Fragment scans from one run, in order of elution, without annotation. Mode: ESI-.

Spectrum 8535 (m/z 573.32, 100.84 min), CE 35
#M/Z,RelativeIntensity
519.48,100
527.19,1
528.47,1
529.52,1
537.34,1
554.57,1
555.35,2

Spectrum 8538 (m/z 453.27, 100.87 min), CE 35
#M/Z,RelativeIntensity
407.35,100
434.61,2
435.24,4

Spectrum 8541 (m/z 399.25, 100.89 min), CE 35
#M/Z,RelativeIntensity
135.01,9
142.80,7
202.92,8
253.31,11
297.32,13
301.11,7
311.13,9
321.24,6
325.39,100
331.24,18
336.65,11
337.33,15
339.40,27
341.16,12
343.38,75
345.35,42
352.86,25
355.19,23
357.30,17
362.99,11
367.72,6
381.32,77

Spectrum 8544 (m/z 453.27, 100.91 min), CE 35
#M/Z,RelativeIntensity
407.33,100
435.22,5

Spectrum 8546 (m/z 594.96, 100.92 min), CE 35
#M/Z,RelativeIntensity
531.02,100
541.33,1
576.98,1
577.73,2

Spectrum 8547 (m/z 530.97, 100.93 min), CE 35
#M/Z,RelativeIntensity
168.93,13
218.99,10
269.02,20
276.72,4
281.05,100
285.21,4
319.11,4
331.05,66
381.10,35
416.66,4
445.33,4
459.37,3
463.53,4
476.13,9
477.40,6
484.40,10
487.24,12
492.37,7
494.30,13
495.18,5
496.39,11
513.42,13

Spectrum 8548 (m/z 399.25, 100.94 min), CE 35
#M/Z,RelativeIntensity
235.07,9
241.25,11
253.27,13
297.27,13
309.36,8
310.17,7
310.83,8
313.25,8
315.31,11
325.40,70
327.03,10
331.49,9
339.41,35
341.35,21
343.43,100
345.37,39
353.25,27
355.32,58
363.23,20
365.27,9
381.24,97
393.08,12

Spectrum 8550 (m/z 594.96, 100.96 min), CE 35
#M/Z,RelativeIntensity
531.01,100
576.63,1

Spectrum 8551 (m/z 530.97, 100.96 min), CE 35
#M/Z,RelativeIntensity
168.91,18
218.97,14
269.03,29
281.10,90
331.00,100
331.96,6
381.00,28
393.39,5
463.44,5
473.54,5
477.19,10
479.27,5
484.07,11
485.51,6
486.29,5
487.47,9
493.34,7
494.32,19
495.19,7
496.28,13
512.37,10
513.33,26

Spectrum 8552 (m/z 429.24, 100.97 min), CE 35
#M/Z,RelativeIntensity
160.92,4
263.37,10
321.22,8
323.31,6
325.09,8
339.33,91
341.27,100
343.35,23
355.44,7
357.42,17
367.52,4
369.27,5
373.18,4
374.34,5
384.88,13
391.13,6
393.08,4
396.21,4
410.53,11
411.21,30
412.06,4
414.29,5

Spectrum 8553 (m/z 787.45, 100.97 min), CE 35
#M/Z,RelativeIntensity
441.29,2
442.25,2
454.26,12
455.51,28
456.24,100
457.27,32
539.22,1
698.85,1
729.20,2
748.83,7
749.79,4
750.47,10
751.59,9
769.51,1

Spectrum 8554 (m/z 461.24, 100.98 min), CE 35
#M/Z,RelativeIntensity
204.86,11
209.15,15
283.27,10
321.18,10
329.26,8
335.21,8
337.16,16
339.49,13
341.32,9
373.23,10
389.21,7
399.36,26
403.28,40
416.39,23
417.41,42
419.75,8
425.29,23
441.47,10
443.40,100
444.40,36
445.34,38
446.45,33

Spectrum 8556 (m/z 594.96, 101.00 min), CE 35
#M/Z,RelativeIntensity
531.04,100
550.57,1
551.29,1
577.43,1

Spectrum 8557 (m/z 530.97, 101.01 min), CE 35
#M/Z,RelativeIntensity
169.00,9
218.99,23
255.68,4
269.01,23
281.09,100
297.38,5
331.08,73
381.14,41
462.52,4
463.47,11
468.07,5
477.34,6
479.51,6
484.41,5
487.45,5
494.52,14
495.47,13
496.45,4
503.62,5
512.33,14
513.42,21
515.74,6

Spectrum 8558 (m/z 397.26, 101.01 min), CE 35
#M/Z,RelativeIntensity
151.16,2
172.79,2
225.33,4
285.30,2
297.73,3
311.33,4
317.56,2
325.32,68
329.21,6
335.40,10
339.16,37
343.39,100
349.70,2
351.45,16
353.23,19
354.20,6
355.08,2
359.55,4
361.23,14
378.59,6
379.25,51
380.09,4

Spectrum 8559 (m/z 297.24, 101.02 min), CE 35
#M/Z,RelativeIntensity
183.02,4
184.06,1
225.27,2
251.24,3
253.24,100
279.27,42

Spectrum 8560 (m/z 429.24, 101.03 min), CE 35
#M/Z,RelativeIntensity
159.00,5
179.08,6
281.23,6
285.12,5
299.15,7
321.47,14
323.38,11
325.47,20
329.65,5
339.41,100
341.24,79
343.23,11
357.36,20
369.22,5
385.32,9
391.14,6
393.27,20
395.36,5
410.91,46
411.61,21
412.46,6
414.38,17

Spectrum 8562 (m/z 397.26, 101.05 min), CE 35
#M/Z,RelativeIntensity
164.86,2
249.31,3
293.35,2
307.08,2
309.34,7
325.30,70
327.58,2
333.38,2
335.28,16
337.33,3
339.35,42
343.43,100
351.30,15
353.13,14
354.20,3
355.34,3
359.07,1
361.29,2
368.44,2
379.24,45
380.07,2
381.50,2

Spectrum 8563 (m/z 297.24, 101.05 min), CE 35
#M/Z,RelativeIntensity
183.03,4
225.30,2
251.27,2
253.27,100
279.21,39

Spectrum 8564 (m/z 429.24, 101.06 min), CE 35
#M/Z,RelativeIntensity
144.08,7
160.95,7
178.87,7
263.30,15
321.41,6
323.31,7
325.24,15
337.24,10
339.28,73
341.37,100
343.14,11
357.27,21
366.38,7
367.46,8
369.52,8
383.63,6
385.30,12
393.28,11
401.48,5
411.25,43
412.21,6
413.07,6

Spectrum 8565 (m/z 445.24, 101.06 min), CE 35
#M/Z,RelativeIntensity
180.14,15
215.25,24
253.35,31
277.33,27
337.34,22
353.29,74
354.30,44
355.37,43
373.42,26
381.25,79
388.36,100
389.28,68
390.52,16
399.01,34
400.78,41
401.43,56
402.53,16
407.38,50
408.38,40
409.39,94
417.54,15
426.78,91

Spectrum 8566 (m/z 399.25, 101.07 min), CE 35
#M/Z,RelativeIntensity
153.11,10
271.40,14
297.37,22
301.38,11
313.27,10
319.54,8
325.47,69
327.29,21
337.24,27
339.33,25
341.29,26
343.31,100
345.14,52
345.75,17
353.31,21
355.26,32
362.46,11
363.09,29
367.27,14
371.33,7
381.26,82
395.33,9

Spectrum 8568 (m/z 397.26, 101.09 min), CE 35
#M/Z,RelativeIntensity
225.03,3
251.26,2
317.35,2
323.62,2
325.36,84
327.59,3
329.28,4
333.29,11
335.49,17
336.11,2
337.22,7
339.26,26
343.39,100
351.38,13
353.19,10
355.37,6
359.01,3
361.24,6
365.07,5
370.53,3
378.69,8
379.31,51

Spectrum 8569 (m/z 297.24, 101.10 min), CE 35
#M/Z,RelativeIntensity
183.09,3
225.31,1
251.42,2
253.24,100
279.26,40

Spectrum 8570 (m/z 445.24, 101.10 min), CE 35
#M/Z,RelativeIntensity
243.25,18
277.27,17
287.04,16
337.38,35
339.19,18
353.32,85
354.35,59
355.13,50
356.22,18
381.06,100
382.39,23
387.53,24
388.48,54
389.42,37
390.70,23
399.03,27
401.40,26
407.46,42
408.44,39
409.37,54
426.04,31
427.28,78

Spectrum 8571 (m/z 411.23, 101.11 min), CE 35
#M/Z,RelativeIntensity
163.08,3
255.08,3
268.40,3
281.33,21
322.35,3
325.06,3
339.36,100
343.16,3
347.03,5
349.49,12
351.20,3
353.44,12
355.23,3
357.30,42
365.25,11
366.41,14
367.25,35
379.24,3
390.33,11
392.19,78
393.38,47
395.32,8

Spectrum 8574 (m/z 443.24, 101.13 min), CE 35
#M/Z,RelativeIntensity
179.08,11
183.18,9
225.31,11
259.32,11
277.31,16
335.27,34
337.19,13
339.34,21
353.35,100
355.18,12
374.25,9
375.24,21
380.41,9
381.49,9
387.36,95
388.50,27
389.37,40
397.25,13
399.47,24
407.39,91
424.27,33
425.27,56

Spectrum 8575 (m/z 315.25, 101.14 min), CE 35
#M/Z,RelativeIntensity
253.25,100
255.33,2
271.26,3
296.28,1
297.25,68

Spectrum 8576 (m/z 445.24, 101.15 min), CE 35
#M/Z,RelativeIntensity
197.22,17
277.19,15
327.47,15
335.51,20
336.22,16
337.41,18
339.35,18
353.41,94
357.34,16
381.12,56
383.14,17
387.28,17
388.45,27
389.42,32
390.36,30
401.41,19
407.36,50
409.39,48
410.57,16
426.39,20
427.24,100
429.16,27

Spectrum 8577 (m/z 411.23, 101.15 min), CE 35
#M/Z,RelativeIntensity
241.28,2
273.05,5
281.30,7
315.38,4
325.39,3
331.36,3
339.27,100
343.33,7
349.40,15
353.39,12
356.72,2
357.36,30
365.27,6
366.55,9
367.28,14
374.51,2
375.25,10
390.41,8
391.24,3
392.32,74
393.33,44
395.36,10

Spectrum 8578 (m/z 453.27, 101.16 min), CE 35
#M/Z,RelativeIntensity
200.80,8
407.34,58
408.36,100
419.15,4
435.32,9
436.10,8
439.26,3

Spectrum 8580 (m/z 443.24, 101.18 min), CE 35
#M/Z,RelativeIntensity
225.07,8
259.28,13
277.11,22
293.14,8
295.15,7
335.31,13
337.13,25
353.33,66
355.27,19
375.28,10
381.33,12
383.24,10
385.45,14
387.44,100
388.49,8
389.26,15
399.37,19
405.01,9
406.73,10
407.46,49
424.46,23
425.35,40

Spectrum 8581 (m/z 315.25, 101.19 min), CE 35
#M/Z,RelativeIntensity
253.36,100
255.32,1
269.08,1
271.31,2
281.44,2
297.27,75

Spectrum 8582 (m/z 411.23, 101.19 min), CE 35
#M/Z,RelativeIntensity
239.45,4
263.38,6
269.26,4
281.41,17
291.07,5
321.44,5
323.27,5
339.27,100
348.42,8
349.59,8
351.39,9
352.33,6
353.37,6
357.41,55
367.27,40
369.46,4
375.35,8
380.16,5
384.13,6
390.36,12
392.30,99
393.29,54

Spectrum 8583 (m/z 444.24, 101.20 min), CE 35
#M/Z,RelativeIntensity
319.13,8
335.21,8
337.98,14
340.44,9
352.61,10
353.60,14
354.49,19
357.40,8
371.49,8
383.58,16
385.14,8
387.44,100
388.47,55
389.52,17
399.52,24
400.29,10
401.44,13
407.33,34
408.36,26
416.69,9
425.21,22
426.21,19

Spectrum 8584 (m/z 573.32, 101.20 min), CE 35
#M/Z,RelativeIntensity
519.53,100
529.24,1
555.26,3

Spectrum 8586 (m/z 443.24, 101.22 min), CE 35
#M/Z,RelativeIntensity
241.26,10
253.37,8
259.23,7
277.31,18
293.08,10
335.39,12
337.31,9
339.35,23
353.37,74
355.31,15
369.32,8
371.36,8
375.25,7
381.39,7
387.37,100
389.38,18
399.27,12
406.89,11
407.52,32
415.41,9
424.31,20
425.30,43

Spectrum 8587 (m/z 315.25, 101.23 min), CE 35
#M/Z,RelativeIntensity
253.27,100
255.39,1
271.09,2
279.23,1
281.25,1
297.26,73

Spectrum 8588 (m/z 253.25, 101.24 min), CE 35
#M/Z,RelativeIntensity
81.02,1
82.99,1
96.92,1
165.25,1
184.80,1
191.07,3
195.12,3
209.20,8
210.13,1
211.25,3
223.41,9
225.28,67
235.31,24
237.25,100
249.10,3

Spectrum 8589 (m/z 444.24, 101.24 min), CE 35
#M/Z,RelativeIntensity
186.81,7
187.99,6
311.48,12
321.32,9
335.46,8
353.49,17
356.30,11
376.24,17
383.49,7
387.38,100
388.51,37
389.43,38
390.37,9
399.52,13
400.39,11
407.41,32
408.32,19
413.37,6
425.36,32
426.21,13
427.34,11
428.33,10

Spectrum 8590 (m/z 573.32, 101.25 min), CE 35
#M/Z,RelativeIntensity
519.47,100
527.15,2
528.92,1
529.52,1
537.41,2
555.49,3

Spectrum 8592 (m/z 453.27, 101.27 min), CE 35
#M/Z,RelativeIntensity
407.33,100
434.66,1
435.32,3

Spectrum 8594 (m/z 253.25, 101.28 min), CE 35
#M/Z,RelativeIntensity
82.99,2
184.91,1
191.19,2
193.17,2
197.36,2
208.97,5
210.09,2
211.23,3
223.30,5
225.28,46
235.26,16
237.23,100
237.85,1

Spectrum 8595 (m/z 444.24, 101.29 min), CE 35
#M/Z,RelativeIntensity
178.91,13
277.38,7
295.50,5
314.68,5
336.40,7
338.41,10
339.21,4
353.18,17
354.32,27
370.70,6
383.45,6
387.44,100
388.52,31
389.44,39
390.49,7
398.46,15
399.48,13
407.27,33
408.30,10
425.26,51
426.50,18
437.26,7

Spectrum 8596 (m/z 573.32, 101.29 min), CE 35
#M/Z,RelativeIntensity
519.44,100
529.25,2
535.52,1
536.72,1
537.44,1
555.58,2

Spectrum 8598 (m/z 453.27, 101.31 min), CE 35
#M/Z,RelativeIntensity
391.34,1
407.31,100
434.64,1
435.30,5

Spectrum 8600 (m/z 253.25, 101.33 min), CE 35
#M/Z,RelativeIntensity
159.16,1
183.26,1
193.02,2
195.02,4
206.96,1
209.15,7
211.32,2
216.92,1
223.19,1
225.27,44
235.14,20
237.27,100
249.21,3

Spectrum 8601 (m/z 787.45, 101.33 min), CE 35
#M/Z,RelativeIntensity
398.65,1
441.35,4
442.26,3
454.26,12
455.39,20
456.27,100
457.33,43
636.65,1
715.65,3
729.41,1
742.66,1
743.44,1
748.60,2
749.64,8
750.65,8
751.63,13
769.36,3
771.30,1

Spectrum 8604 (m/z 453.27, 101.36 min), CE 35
#M/Z,RelativeIntensity
407.33,100
434.34,1
435.19,5

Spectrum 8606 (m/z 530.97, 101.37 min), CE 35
#M/Z,RelativeIntensity
168.96,24
219.00,17
269.04,18
281.05,91
281.98,17
299.93,7
331.07,100
381.09,58
382.25,8
387.54,14
468.54,8
472.04,8
473.17,7
477.44,13
484.33,20
487.22,9
493.69,10
494.32,12
495.48,26
496.40,8
512.38,19
513.40,31

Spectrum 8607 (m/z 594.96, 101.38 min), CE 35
#M/Z,RelativeIntensity
531.02,100
540.83,1
541.57,1
577.39,1

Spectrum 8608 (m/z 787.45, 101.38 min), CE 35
#M/Z,RelativeIntensity
441.31,4
442.18,1
454.24,7
456.11,100
457.22,35
683.66,1
748.83,7
749.85,4
750.59,5
751.60,8
769.68,2

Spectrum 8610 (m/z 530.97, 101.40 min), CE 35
#M/Z,RelativeIntensity
168.96,12
218.97,11
227.00,6
269.02,26
281.07,100
282.00,7
283.01,6
298.06,11
331.00,86
381.17,48
474.50,14
475.90,12
477.32,14
478.40,10
487.63,9
494.47,17
495.47,18
496.33,22
512.27,13
512.94,15
513.55,28
515.41,7

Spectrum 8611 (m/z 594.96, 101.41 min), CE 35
#M/Z,RelativeIntensity
530.99,100
541.29,3
558.53,1
576.50,2
577.45,3

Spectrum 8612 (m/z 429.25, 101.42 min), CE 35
#M/Z,RelativeIntensity
143.92,5
179.03,9
227.32,4
237.40,8
263.31,8
309.28,5
321.33,6
323.13,6
325.37,10
339.29,100
341.31,75
343.35,7
355.40,6
357.24,6
361.09,5
366.85,6
369.50,8
371.27,6
385.21,7
411.15,40
412.44,6
413.30,5

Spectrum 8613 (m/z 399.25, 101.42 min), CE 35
#M/Z,RelativeIntensity
225.15,10
271.07,16
297.33,11
309.32,14
313.31,24
315.28,23
325.44,97
327.43,41
336.54,13
339.35,47
341.23,13
343.33,100
345.35,74
352.56,22
353.18,11
355.14,56
357.32,20
362.99,33
371.33,16
380.54,24
381.36,84
383.48,11

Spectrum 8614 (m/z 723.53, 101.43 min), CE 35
#M/Z,RelativeIntensity
253.22,86
295.76,21
297.31,45
315.28,91
325.28,54
387.40,56
485.34,21
569.51,26
579.05,20
621.62,24
639.21,19
649.65,24
663.64,40
665.71,34
669.46,41
679.12,83
685.45,28
686.34,20
687.38,81
704.68,100
705.99,68
708.21,35

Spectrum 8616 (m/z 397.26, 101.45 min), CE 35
#M/Z,RelativeIntensity
134.83,2
251.13,2
267.07,1
269.10,2
277.22,2
299.31,2
306.00,3
318.96,2
325.39,61
333.18,3
335.38,19
337.34,6
339.32,44
343.35,100
351.18,12
352.45,6
353.24,19
354.24,3
355.03,3
359.08,4
367.24,2
379.35,32

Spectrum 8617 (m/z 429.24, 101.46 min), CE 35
#M/Z,RelativeIntensity
175.96,6
249.28,3
263.31,8
323.39,6
325.30,11
329.33,4
339.28,83
341.33,100
343.34,12
353.28,6
357.56,10
369.37,4
373.44,6
375.83,4
383.56,8
385.15,5
387.42,4
393.31,14
407.23,3
411.20,49
413.23,5
414.34,6

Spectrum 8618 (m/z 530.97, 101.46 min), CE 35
#M/Z,RelativeIntensity
168.96,15
230.98,7
243.01,6
269.02,15
281.01,100
331.10,64
375.32,7
381.14,40
394.96,5
459.12,5
473.20,6
476.46,5
477.32,11
480.38,8
484.18,11
487.44,13
494.27,27
495.34,21
496.25,15
504.21,6
512.33,19
513.36,31

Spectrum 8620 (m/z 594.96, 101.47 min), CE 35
#M/Z,RelativeIntensity
521.56,1
531.05,100
541.38,5
548.58,1
550.52,1
576.69,1
577.53,4
579.60,1

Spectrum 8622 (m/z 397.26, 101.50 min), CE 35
#M/Z,RelativeIntensity
164.68,2
196.90,2
265.21,4
267.26,2
309.19,2
311.21,7
312.37,4
313.40,2
325.35,69
334.55,2
335.61,12
337.04,2
337.66,3
339.36,33
343.31,100
351.43,15
353.28,2
354.23,3
355.08,3
361.11,6
379.29,31
391.10,2

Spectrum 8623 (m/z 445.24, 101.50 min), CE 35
#M/Z,RelativeIntensity
260.79,21
299.31,23
337.36,32
338.34,26
339.31,48
352.70,20
353.35,100
354.23,40
355.37,62
372.28,27
381.12,77
387.27,32
388.49,80
389.45,21
391.29,35
399.24,38
400.17,20
407.25,55
408.49,84
409.35,59
426.23,90
427.27,97

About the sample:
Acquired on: LTQ-FT (Thermo Fisher Scientific)
Run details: blank or medium control
Title: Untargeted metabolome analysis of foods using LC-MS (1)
